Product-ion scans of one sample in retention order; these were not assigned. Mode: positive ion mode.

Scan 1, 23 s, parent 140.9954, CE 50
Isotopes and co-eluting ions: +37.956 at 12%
mz = np.array([42.420, 56.466, 73.291, 79.037, 95.428, 108.881, 117.970])
I = np.array([79, 100, 82, 96, 93, 90, 93])

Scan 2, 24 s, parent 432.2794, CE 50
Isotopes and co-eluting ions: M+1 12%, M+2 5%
mz = np.array([87.219, 94.376, 360.306, 423.091])
I = np.array([92, 100, 96, 92])

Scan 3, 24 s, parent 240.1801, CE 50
mz = np.array([65.542, 94.977, 101.763, 132.549])
I = np.array([88, 85, 100, 88])

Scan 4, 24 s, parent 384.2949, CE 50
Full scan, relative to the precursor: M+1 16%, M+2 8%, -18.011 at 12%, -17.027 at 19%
mz = np.array([55.441, 59.049, 69.231, 71.648, 72.927, 82.107, 254.326])
I = np.array([58, 100, 62, 61, 64, 75, 65])

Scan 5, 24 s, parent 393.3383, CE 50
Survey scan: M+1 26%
mz = np.array([56.205, 65.206, 66.554, 99.167, 107.283, 251.167, 322.254])
I = np.array([15, 14, 13, 12, 14, 27, 100])

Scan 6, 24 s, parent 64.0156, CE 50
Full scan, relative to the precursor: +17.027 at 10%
mz = np.array([52.383, 56.548])
I = np.array([92, 100])

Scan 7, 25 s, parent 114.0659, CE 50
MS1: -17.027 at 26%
mz = np.array([44.050, 63.011, 85.975, 88.050, 114.066])
I = np.array([57, 13, 12, 12, 100])

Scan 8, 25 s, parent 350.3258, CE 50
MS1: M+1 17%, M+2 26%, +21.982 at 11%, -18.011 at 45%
mz = np.array([69.891, 94.028, 232.068, 286.111])
I = np.array([96, 86, 91, 100])

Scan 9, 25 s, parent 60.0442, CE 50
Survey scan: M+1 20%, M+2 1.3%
mz = np.array([42.034, 43.018, 60.044])
I = np.array([1, 31, 100])

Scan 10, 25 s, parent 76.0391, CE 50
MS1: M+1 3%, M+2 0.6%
mz = np.array([49.094, 50.263, 58.937, 76.039])
I = np.array([32, 25, 27, 100])

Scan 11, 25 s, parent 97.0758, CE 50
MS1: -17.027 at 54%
mz = np.array([88.771, 97.076])
I = np.array([9, 100])

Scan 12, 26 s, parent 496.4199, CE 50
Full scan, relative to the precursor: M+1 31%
mz = np.array([67.745, 78.738, 136.527, 181.907, 204.716, 208.515, 231.902])
I = np.array([83, 92, 90, 100, 83, 92, 91])

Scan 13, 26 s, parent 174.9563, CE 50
mz = np.array([44.023, 162.504])
I = np.array([100, 92])

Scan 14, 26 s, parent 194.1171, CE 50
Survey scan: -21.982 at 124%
mz = np.array([58.065, 97.900, 107.049, 135.044, 194.118])
I = np.array([27, 15, 19, 100, 33])

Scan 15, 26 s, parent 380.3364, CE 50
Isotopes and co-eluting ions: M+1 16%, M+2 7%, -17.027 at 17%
mz = np.array([51.557, 63.606, 75.722, 82.068, 89.060, 102.882, 121.165])
I = np.array([93, 96, 92, 90, 100, 91, 91])

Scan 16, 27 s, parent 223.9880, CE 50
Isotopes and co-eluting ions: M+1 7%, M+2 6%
mz = np.array([52.249, 100.196, 129.198, 137.965, 157.109])
I = np.array([91, 75, 80, 86, 100])

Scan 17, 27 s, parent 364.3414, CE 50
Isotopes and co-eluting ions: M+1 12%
mz = np.array([98.940, 99.939, 182.086, 276.023])
I = np.array([98, 93, 91, 100])

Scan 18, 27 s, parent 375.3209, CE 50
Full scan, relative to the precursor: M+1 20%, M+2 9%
mz = np.array([88.187, 117.481, 202.836, 250.648, 305.665])
I = np.array([78, 88, 96, 90, 100])

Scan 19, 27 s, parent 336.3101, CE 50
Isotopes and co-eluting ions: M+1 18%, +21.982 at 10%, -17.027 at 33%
mz = np.array([95.122, 182.994, 199.007])
I = np.array([76, 81, 100])

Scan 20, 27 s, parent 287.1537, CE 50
mz = np.array([97.005, 99.081, 177.068, 180.081, 181.089, 274.787])
I = np.array([44, 17, 71, 100, 30, 16])

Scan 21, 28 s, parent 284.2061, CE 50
mz = np.array([81.881, 122.220])
I = np.array([92, 100])

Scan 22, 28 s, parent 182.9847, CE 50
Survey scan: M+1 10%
mz = np.array([43.663, 52.166, 57.247, 72.254, 72.666, 73.862, 180.064])
I = np.array([79, 76, 81, 85, 70, 69, 100])

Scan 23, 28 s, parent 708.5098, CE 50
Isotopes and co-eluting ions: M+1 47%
mz = np.array([105.110, 305.226, 327.077, 329.364, 383.141, 439.201, 495.264, 551.327, 562.499, 607.396])
I = np.array([15, 16, 54, 15, 50, 42, 100, 73, 15, 46])

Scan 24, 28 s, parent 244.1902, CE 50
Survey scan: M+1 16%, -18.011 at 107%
mz = np.array([63.711, 75.122, 92.435, 180.190])
I = np.array([95, 94, 94, 100])

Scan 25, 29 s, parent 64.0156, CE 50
mz = np.array([40.770])
I = np.array([100])

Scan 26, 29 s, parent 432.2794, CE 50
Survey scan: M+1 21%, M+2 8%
mz = np.array([63.281, 108.605, 133.538, 223.669, 289.355, 430.397])
I = np.array([83, 100, 97, 99, 93, 95])

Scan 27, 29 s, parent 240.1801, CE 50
mz = np.array([52.659, 80.779, 136.561, 201.288])
I = np.array([69, 74, 87, 100])

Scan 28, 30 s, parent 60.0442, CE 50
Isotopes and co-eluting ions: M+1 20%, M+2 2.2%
mz = np.array([42.034, 43.018, 60.044])
I = np.array([1, 36, 100])

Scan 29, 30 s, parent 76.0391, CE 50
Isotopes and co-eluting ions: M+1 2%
mz = np.array([54.235, 63.321, 71.644, 76.039])
I = np.array([25, 28, 32, 100])

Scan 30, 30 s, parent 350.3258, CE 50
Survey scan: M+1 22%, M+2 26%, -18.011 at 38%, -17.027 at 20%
mz = np.array([67.493, 98.597, 102.215, 113.794, 196.479, 210.771, 260.180])
I = np.array([83, 79, 67, 73, 76, 100, 77])

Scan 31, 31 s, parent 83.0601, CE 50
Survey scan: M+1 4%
mz = np.array([42.034, 83.060])
I = np.array([100, 13])

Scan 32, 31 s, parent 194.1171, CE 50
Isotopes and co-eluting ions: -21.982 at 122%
mz = np.array([45.117, 58.065, 71.486, 88.264, 132.385, 135.044, 194.118])
I = np.array([21, 32, 17, 19, 19, 100, 78])

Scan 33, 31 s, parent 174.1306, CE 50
mz = np.array([56.853, 63.810, 100.600, 108.379, 119.667, 135.113, 149.443])
I = np.array([78, 87, 99, 87, 87, 100, 89])

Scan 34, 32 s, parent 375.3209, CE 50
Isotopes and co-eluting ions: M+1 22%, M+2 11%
mz = np.array([50.014, 61.122, 77.613, 84.300, 104.004, 278.265])
I = np.array([93, 96, 82, 100, 100, 86])

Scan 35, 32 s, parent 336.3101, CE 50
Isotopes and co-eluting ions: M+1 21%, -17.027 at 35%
mz = np.array([93.414, 101.302, 185.216, 290.370, 312.863])
I = np.array([83, 100, 79, 100, 86])

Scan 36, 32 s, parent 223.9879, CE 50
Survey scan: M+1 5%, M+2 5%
mz = np.array([51.164, 83.766, 84.377, 90.721])
I = np.array([77, 100, 83, 80])

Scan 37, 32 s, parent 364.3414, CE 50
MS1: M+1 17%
mz = np.array([50.747, 50.955, 96.672, 181.349, 199.352])
I = np.array([79, 87, 86, 100, 86])

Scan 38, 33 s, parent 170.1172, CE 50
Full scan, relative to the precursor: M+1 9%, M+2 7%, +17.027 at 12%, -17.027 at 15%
mz = np.array([50.061, 107.086, 155.168, 170.114])
I = np.array([86, 100, 98, 86])

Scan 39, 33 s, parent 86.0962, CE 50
mz = np.array([63.674, 86.096])
I = np.array([38, 100])

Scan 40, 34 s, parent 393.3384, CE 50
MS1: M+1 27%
mz = np.array([86.938, 212.111, 236.144, 251.168, 322.253])
I = np.array([10, 11, 14, 16, 100])

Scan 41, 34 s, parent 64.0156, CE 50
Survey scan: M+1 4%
mz = np.array([56.036, 57.795])
I = np.array([86, 100])

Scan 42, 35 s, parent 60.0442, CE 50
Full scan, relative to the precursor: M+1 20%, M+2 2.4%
mz = np.array([42.034, 43.018, 60.044])
I = np.array([1, 36, 100])

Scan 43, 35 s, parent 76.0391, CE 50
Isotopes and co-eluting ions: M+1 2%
mz = np.array([61.716, 76.039])
I = np.array([20, 100])

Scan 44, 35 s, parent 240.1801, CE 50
mz = np.array([69.568, 140.506, 171.780])
I = np.array([92, 94, 100])

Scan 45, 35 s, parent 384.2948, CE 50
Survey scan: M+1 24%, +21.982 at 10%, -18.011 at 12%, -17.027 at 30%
mz = np.array([59.049, 67.398, 83.515, 108.020, 130.711, 132.277, 178.348, 311.750])
I = np.array([100, 92, 87, 73, 79, 83, 86, 75])

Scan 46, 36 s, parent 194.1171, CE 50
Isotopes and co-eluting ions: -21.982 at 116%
mz = np.array([58.065, 107.049, 135.044, 194.118])
I = np.array([33, 32, 100, 68])

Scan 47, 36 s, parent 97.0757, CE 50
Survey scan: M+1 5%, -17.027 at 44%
mz = np.array([49.799, 97.076])
I = np.array([9, 100])

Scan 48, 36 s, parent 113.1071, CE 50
mz = np.array([75.970, 113.107])
I = np.array([10, 100])

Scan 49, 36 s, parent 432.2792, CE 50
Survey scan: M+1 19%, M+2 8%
mz = np.array([60.137, 62.182, 69.762, 79.354, 80.362, 93.657, 136.819, 255.296])
I = np.array([89, 92, 89, 84, 98, 92, 88, 100])

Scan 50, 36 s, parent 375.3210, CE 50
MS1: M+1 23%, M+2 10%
mz = np.array([84.938, 105.843, 220.550, 236.445])
I = np.array([89, 90, 100, 85])

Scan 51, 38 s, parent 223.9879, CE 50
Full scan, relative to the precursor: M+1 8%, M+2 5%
mz = np.array([63.279, 63.566, 69.241, 108.302, 113.195, 162.651])
I = np.array([100, 87, 84, 87, 78, 84])

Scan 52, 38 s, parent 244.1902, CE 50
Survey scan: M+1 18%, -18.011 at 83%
mz = np.array([76.955, 98.783, 140.738, 159.299, 198.722, 217.827])
I = np.array([79, 65, 100, 76, 77, 68])

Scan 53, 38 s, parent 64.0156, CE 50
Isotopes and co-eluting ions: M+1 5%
mz = np.array([42.137, 44.645])
I = np.array([96, 100])

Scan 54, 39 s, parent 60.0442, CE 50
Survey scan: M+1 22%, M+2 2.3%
mz = np.array([42.034, 43.018, 60.044])
I = np.array([1, 32, 100])

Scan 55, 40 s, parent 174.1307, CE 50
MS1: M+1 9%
mz = np.array([56.800, 81.502, 92.461, 106.274, 127.411])
I = np.array([89, 79, 89, 100, 90])

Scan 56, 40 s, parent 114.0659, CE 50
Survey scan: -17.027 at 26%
mz = np.array([44.050, 107.067, 114.066])
I = np.array([75, 18, 100])

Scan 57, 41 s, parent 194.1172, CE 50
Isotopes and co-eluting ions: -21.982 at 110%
mz = np.array([47.015, 58.065, 107.049, 135.044, 194.118])
I = np.array([21, 26, 44, 100, 78])

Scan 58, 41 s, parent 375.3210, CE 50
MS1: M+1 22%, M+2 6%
mz = np.array([50.255, 50.665, 51.316, 86.558, 116.588, 200.937])
I = np.array([87, 81, 80, 100, 81, 92])

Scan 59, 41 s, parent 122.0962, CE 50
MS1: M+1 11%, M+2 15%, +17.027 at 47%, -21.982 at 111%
mz = np.array([49.257, 122.096])
I = np.array([7, 100])

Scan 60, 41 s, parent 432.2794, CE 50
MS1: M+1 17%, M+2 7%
mz = np.array([93.904, 132.929, 184.961, 185.077])
I = np.array([96, 92, 100, 86])

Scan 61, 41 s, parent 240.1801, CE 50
mz = np.array([125.139, 132.476, 138.496, 189.766])
I = np.array([77, 71, 100, 74])

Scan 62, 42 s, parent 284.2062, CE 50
mz = np.array([64.399, 88.069])
I = np.array([100, 93])

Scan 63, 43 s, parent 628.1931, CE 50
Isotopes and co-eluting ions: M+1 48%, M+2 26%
mz = np.array([73.047, 114.073, 225.043, 267.002, 281.051, 285.010, 355.070, 359.031, 572.935, 616.872])
I = np.array([100, 15, 42, 19, 17, 48, 49, 17, 15, 16])

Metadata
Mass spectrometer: Thermo Orbitrap Exploris 240
Run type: blank
Data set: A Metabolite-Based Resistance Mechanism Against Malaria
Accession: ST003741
